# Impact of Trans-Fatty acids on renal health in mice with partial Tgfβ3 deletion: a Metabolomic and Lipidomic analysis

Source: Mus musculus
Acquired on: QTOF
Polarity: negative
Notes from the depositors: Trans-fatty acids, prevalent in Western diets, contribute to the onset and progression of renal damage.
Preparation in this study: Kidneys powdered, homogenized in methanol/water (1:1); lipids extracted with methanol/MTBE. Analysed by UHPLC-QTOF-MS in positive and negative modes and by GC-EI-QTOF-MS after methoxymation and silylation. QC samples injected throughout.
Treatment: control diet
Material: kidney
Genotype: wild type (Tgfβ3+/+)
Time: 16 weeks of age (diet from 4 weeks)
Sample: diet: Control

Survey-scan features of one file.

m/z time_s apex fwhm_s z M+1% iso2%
162.933 1769 1.6e3 89 - - -
505.803 1769 1.5e3 693 - - -
296.991 1769 1.1e3 99 - - -
170.911 1770 1.1e3 12 - - -
556.813 1770 1.1e3 43 - - -
194.950 1770 1.0e3 57 - - -
262.911 1771 1.3e3 43 - - -
550.972 1771 9.7e2 22 - - -
385.981 1772 3.3e3 303 - - -
94.995 1772 9.7e2 13 - - -
520.908 1773 9.9e2 35 - - -
350.860 1774 1.8e3 491 - - -
404.857 1774 1.3e3 45 - - -
805.069 1774 1.1e3 126 - - -
1028.123 1774 9.6e2 21 - - -
468.831 1775 1.6e3 678 - - -
204.891 1776 1.3e3 250 - - -
97.946 1776 1.2e3 33 - - -
225.026 1776 1.2e3 73 - - -
128.933 1776 1.2e3 76 - - -
376.945 1776 9.9e2 8 - - -
534.019 1777 1.1e3 183 - - -
413.000 1777 1.1e3 205 - - -
325.905 1777 1.1e3 17 - - -
393.893 1777 9.6e2 27 - - -
439.888 1777 9.6e2 38 - - -
444.013 1777 9.6e2 60 - - -
459.002 1778 2.3e3 295 - - -
194.897 1778 1.3e3 530 - - -
598.849 1778 1.1e3 58 - - -
293.878 1779 1.1e3 24 - - -
267.935 1779 1.1e3 55 - - -
276.897 1780 1.3e3 38 - - -
236.946 1780 1.0e3 33 - - -
305.863 1781 2.1e3 206 - - -
448.974 1781 1.1e3 124 - - -
266.151 1781 1.0e3 28 - - -
598.007 1781 1.0e3 24 - - -
303.861 1781 9.9e2 62 - - -
328.981 1782 1.4e3 20 - - -
